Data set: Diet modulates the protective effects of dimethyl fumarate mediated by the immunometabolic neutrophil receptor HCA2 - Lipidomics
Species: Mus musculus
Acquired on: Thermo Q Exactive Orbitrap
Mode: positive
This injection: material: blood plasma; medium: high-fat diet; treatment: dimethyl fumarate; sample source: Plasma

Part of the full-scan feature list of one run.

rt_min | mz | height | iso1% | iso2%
7.45 | 1532.059 | 1.8e6 | 110 | -
7.45 | 780.612 | 1.1e6 | - | -
7.45 | 1192.306 | 1.0e6 | 119 | -
7.45 | 703.823 | 7.6e5 | 23 | -
7.45 | 887.512 | 7.4e5 | - | -
7.45 | 780.648 | 6.9e5 | - | -
7.45 | 860.491 | 6.0e5 | - | -
7.45 | 1074.482 | 3.4e5 | - | -
7.45 | 892.580 | 2.8e5 | 126 | -
7.45 | 786.599 | 2.4e5 | - | -
7.50 | 727.573 | 5.8e6 | 45 | 11
7.50 | 820.507 | 3.0e6 | 44 | -
7.50 | 623.502 | 2.6e6 | 43 | -
7.50 | 742.537 | 1.8e6 | 49 | -
7.50 | 1510.080 | 1.6e6 | 102 | -
7.50 | 429.371 | 1.3e6 | 25 | -
7.50 | 1024.705 | 1.1e6 | 81 | -
7.50 | 768.494 | 1.0e6 | - | -
7.50 | 900.557 | 8.9e5 | - | -
7.50 | 884.536 | 5.9e5 | 63 | -
7.50 | 848.572 | 5.7e5 | - | -
7.50 | 689.148 | 5.0e5 | - | -
7.50 | 689.817 | 4.5e5 | - | -
7.50 | 760.199 | 3.4e5 | - | -
7.50 | 810.591 | 3.0e5 | - | -
7.55 | 1474.838 | 3.9e6 | 80 | 33
7.55 | 1491.865 | 2.4e6 | 74 | 40
7.55 | 1496.821 | 2.4e6 | 82 | -
7.55 | 800.577 | 1.5e6 | - | -
7.55 | 445.366 | 5.9e5 | - | -
7.59 | 846.521 | 7.4e6 | 58 | 13
7.59 | 1558.078 | 4.1e6 | 98 | 92
7.59 | 1468.088 | 3.0e6 | - | -
7.59 | 794.509 | 2.3e6 | 52 | -
7.59 | 815.536 | 1.2e6 | - | -
7.59 | 814.535 | 1.2e6 | - | -
7.59 | 1486.083 | 1.1e6 | - | -
7.59 | 1249.736 | 9.6e5 | - | -
7.59 | 1168.306 | 8.9e5 | 148 | -
7.59 | 743.568 | 8.4e5 | - | -
7.59 | 719.460 | 5.4e5 | - | -
7.64 | 803.603 | 9.2e6 | 54 | 15
7.64 | 1534.077 | 6.6e6 | 103 | 98
7.64 | 721.583 | 4.2e6 | 40 | -
7.64 | 1608.094 | 3.7e6 | 136 | -
7.64 | 880.581 | 3.6e6 | 48 | -
7.64 | 1517.101 | 2.1e6 | 114 | -
7.64 | 825.585 | 1.6e6 | - | -
7.64 | 1193.815 | 1.4e6 | 90 | -
7.64 | 1602.069 | 1.3e6 | - | -
7.64 | 1658.108 | 1.2e6 | 90 | -
7.64 | 1215.308 | 1.1e6 | 95 | -
7.64 | 1002.692 | 1.0e6 | 149 | -
7.64 | 1626.068 | 9.1e5 | - | -
7.64 | 1339.008 | 4.9e5 | - | -
7.69 | 1512.096 | 9.0e6 | 101 | 49
7.69 | 1206.321 | 5.9e6 | 136 | -
7.69 | 1610.607 | 4.3e6 | 30 | -
7.69 | 1231.330 | 4.2e6 | 162 | -
7.69 | 1584.594 | 4.0e6 | 77 | -
7.69 | 1652.082 | 3.4e6 | 74 | 47
7.69 | 1635.612 | 3.0e6 | - | -
7.69 | 738.503 | 2.9e6 | 63 | -
7.69 | 1181.314 | 2.9e6 | 139 | -
7.69 | 1702.096 | 2.5e6 | - | -
7.69 | 1598.612 | 2.5e6 | 40 | -
7.69 | 1495.118 | 2.1e6 | - | -
7.69 | 1644.094 | 2.1e6 | - | -
7.69 | 788.519 | 2.0e6 | 55 | -
7.69 | 1622.103 | 1.9e6 | - | -
7.69 | 981.181 | 1.8e6 | - | -
7.69 | 1241.320 | 1.5e6 | - | -
7.69 | 1218.821 | 1.5e6 | - | -
7.69 | 1559.585 | 1.4e6 | 273 | -
7.69 | 597.484 | 1.4e6 | - | -
7.69 | 1618.088 | 1.3e6 | - | -
7.69 | 1596.089 | 1.2e6 | 154 | -
7.69 | 1651.084 | 1.2e6 | - | -
7.69 | 1220.838 | 1.1e6 | - | -
7.69 | 1241.822 | 1.0e6 | - | -
7.69 | 981.681 | 9.6e5 | - | -
7.69 | 1219.328 | 9.5e5 | - | -
7.69 | 980.679 | 8.9e5 | - | -
7.69 | 1721.069 | 8.8e5 | - | -
7.69 | 1549.105 | 8.8e5 | - | -
7.69 | 1389.027 | 8.7e5 | 101 | -
7.69 | 1546.076 | 8.5e5 | - | -
7.69 | 1595.083 | 7.6e5 | - | -
7.69 | 1677.085 | 6.8e5 | - | -
7.69 | 767.541 | 6.8e5 | - | -
7.69 | 1249.804 | 6.1e5 | - | -
7.69 | 866.618 | 5.8e5 | - | -
7.69 | 1275.813 | 5.5e5 | - | -
7.69 | 692.521 | 5.4e5 | - | -
7.69 | 836.494 | 5.3e5 | - | -
7.69 | 256.298 | 3.5e5 | - | -
7.75 | 896.535 | 1.0e7 | 55 | 16
7.75 | 844.521 | 4.5e6 | 50 | -
7.75 | 806.466 | 3.0e6 | - | -
7.75 | 1265.826 | 1.8e6 | - | -
